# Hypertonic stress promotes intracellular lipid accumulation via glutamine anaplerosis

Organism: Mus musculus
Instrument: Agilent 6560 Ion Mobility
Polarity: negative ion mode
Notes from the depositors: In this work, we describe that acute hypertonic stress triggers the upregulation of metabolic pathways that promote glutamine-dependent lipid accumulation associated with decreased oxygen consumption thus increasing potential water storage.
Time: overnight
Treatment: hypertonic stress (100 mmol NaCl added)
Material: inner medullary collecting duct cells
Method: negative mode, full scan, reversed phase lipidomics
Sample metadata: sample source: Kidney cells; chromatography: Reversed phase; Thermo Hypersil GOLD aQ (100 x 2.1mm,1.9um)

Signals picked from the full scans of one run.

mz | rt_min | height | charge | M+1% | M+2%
533.2568 | 11.17 | 1.1e4 | - | - | -
607.3664 | 11.17 | 1.1e4 | - | - | -
651.3324 | 11.17 | 1.0e4 | - | - | -
369.2635 | 11.17 | 1.0e4 | - | - | -
477.2685 | 11.17 | 1.0e4 | - | - | -
473.2361 | 11.17 | 1.0e4 | - | - | -
628.3178 | 11.17 | 1.0e4 | - | - | -
735.3899 | 11.17 | 1.0e4 | - | - | -
705.5998 | 11.17 | 1.0e4 | - | - | -
715.3780 | 11.17 | 1.0e4 | - | - | -
739.6397 | 11.17 | 1.0e4 | - | - | -
535.3117 | 11.17 | 1.0e4 | - | - | -
317.1594 | 11.17 | 1.0e4 | - | - | -
789.4204 | 11.17 | 1.0e4 | - | - | -
879.6950 | 11.17 | 1.0e4 | - | - | -
717.6023 | 11.17 | 1.0e4 | - | - | -
751.3972 | 11.17 | 1.0e4 | - | - | -
549.3547 | 11.17 | 1.0e4 | - | - | -
654.3322 | 11.17 | 9.9e3 | - | - | -
763.3984 | 11.17 | 9.9e3 | - | - | -
439.3780 | 11.17 | 9.7e3 | - | - | -
701.3745 | 11.17 | 9.7e3 | - | - | -
670.3392 | 11.17 | 9.6e3 | - | - | -
489.3105 | 11.17 | 9.5e3 | - | - | -
761.3935 | 11.17 | 9.4e3 | - | - | -
245.1024 | 11.18 | 2.5e4 | - | - | -
651.5551 | 11.18 | 2.4e4 | 1 | 46 | -
788.5351 | 11.18 | 2.3e4 | 1 | 71 | 74
511.3241 | 11.18 | 2.3e4 | - | - | -
145.0504 | 11.18 | 2.2e4 | - | - | -
758.5217 | 11.18 | 2.1e4 | - | - | -
155.0711 | 11.18 | 2.0e4 | - | - | -
637.5563 | 11.18 | 2.0e4 | - | - | -
841.5162 | 11.18 | 1.9e4 | - | - | -
111.0450 | 11.18 | 1.9e4 | - | - | -
768.5549 | 11.18 | 1.9e4 | - | - | -
707.6034 | 11.18 | 1.8e4 | - | - | -
747.3854 | 11.18 | 1.8e4 | - | - | -
605.5495 | 11.18 | 1.8e4 | - | - | -
691.5858 | 11.18 | 1.7e4 | - | - | -
653.5626 | 11.18 | 1.6e4 | - | - | -
765.6261 | 11.18 | 1.6e4 | 1 | 62 | 94
677.5689 | 11.18 | 1.6e4 | - | - | -
613.3196 | 11.18 | 1.6e4 | - | - | -
215.0921 | 11.18 | 1.6e4 | - | - | -
679.6182 | 11.18 | 1.6e4 | - | - | -
297.1529 | 11.18 | 1.5e4 | - | - | -
807.6621 | 11.18 | 1.5e4 | - | - | -
507.2765 | 11.18 | 1.5e4 | - | - | -
481.4264 | 11.18 | 1.5e4 | - | - | -
461.2368 | 11.18 | 1.5e4 | - | - | -
387.2012 | 11.18 | 1.4e4 | - | - | -
577.5186 | 11.18 | 1.4e4 | - | - | -
828.5736 | 11.18 | 1.4e4 | - | - | -
521.4921 | 11.18 | 1.4e4 | - | - | -
587.3092 | 11.18 | 1.4e4 | - | - | -
415.2324 | 11.18 | 1.4e4 | - | - | -
139.0762 | 11.18 | 1.3e4 | - | - | -
373.1856 | 11.18 | 1.3e4 | - | - | -
199.0061 | 11.18 | 1.3e4 | - | - | -
501.2672 | 11.18 | 1.3e4 | - | - | -
667.5440 | 11.18 | 1.3e4 | - | - | -
661.3267 | 11.18 | 1.2e4 | - | - | -
487.2455 | 11.18 | 1.2e4 | - | - | -
543.2829 | 11.18 | 1.2e4 | - | - | -
691.3585 | 11.18 | 1.2e4 | - | - | -
655.3427 | 11.18 | 1.2e4 | - | - | -
853.6888 | 11.18 | 1.2e4 | - | - | -
525.2785 | 11.18 | 1.2e4 | - | - | -
641.3426 | 11.18 | 1.1e4 | - | - | -
649.3253 | 11.18 | 1.1e4 | - | - | -
649.6077 | 11.18 | 1.1e4 | - | - | -
471.2577 | 11.18 | 1.1e4 | - | - | -
137.0605 | 11.18 | 1.1e4 | - | - | -
733.3837 | 11.18 | 1.1e4 | - | - | -
731.3875 | 11.18 | 1.1e4 | - | - | -
577.2787 | 11.18 | 1.1e4 | - | - | -
535.2687 | 11.18 | 1.1e4 | - | - | -
299.1490 | 11.18 | 1.1e4 | - | - | -
501.2299 | 11.18 | 1.1e4 | - | - | -
612.3117 | 11.18 | 1.1e4 | - | - | -
341.1839 | 11.18 | 1.1e4 | - | - | -
523.5051 | 11.18 | 1.0e4 | - | - | -
909.7160 | 11.18 | 1.0e4 | - | - | -
493.2624 | 11.18 | 1.0e4 | - | - | -
739.6025 | 11.18 | 1.0e4 | - | - | -
487.2874 | 11.18 | 9.9e3 | - | - | -
389.1805 | 11.18 | 9.6e3 | - | - | -
563.5023 | 11.18 | 9.6e3 | - | - | -
287.1160 | 11.18 | 9.5e3 | - | - | -
411.3464 | 11.18 | 9.4e3 | - | - | -
429.2473 | 11.18 | 9.3e3 | - | - | -
443.2260 | 11.18 | 9.2e3 | - | - | -
679.5837 | 11.20 | 2.4e4 | - | - | -
721.6287 | 11.20 | 2.3e4 | - | - | -
766.5348 | 11.20 | 2.2e4 | 1 | 59 | -
621.5447 | 11.20 | 2.1e4 | 1 | 52 | 74
749.6278 | 11.20 | 2.1e4 | 1 | 51 | 85
719.6167 | 11.20 | 2.0e4 | 1 | 52 | -
665.5623 | 11.20 | 1.9e4 | - | - | -
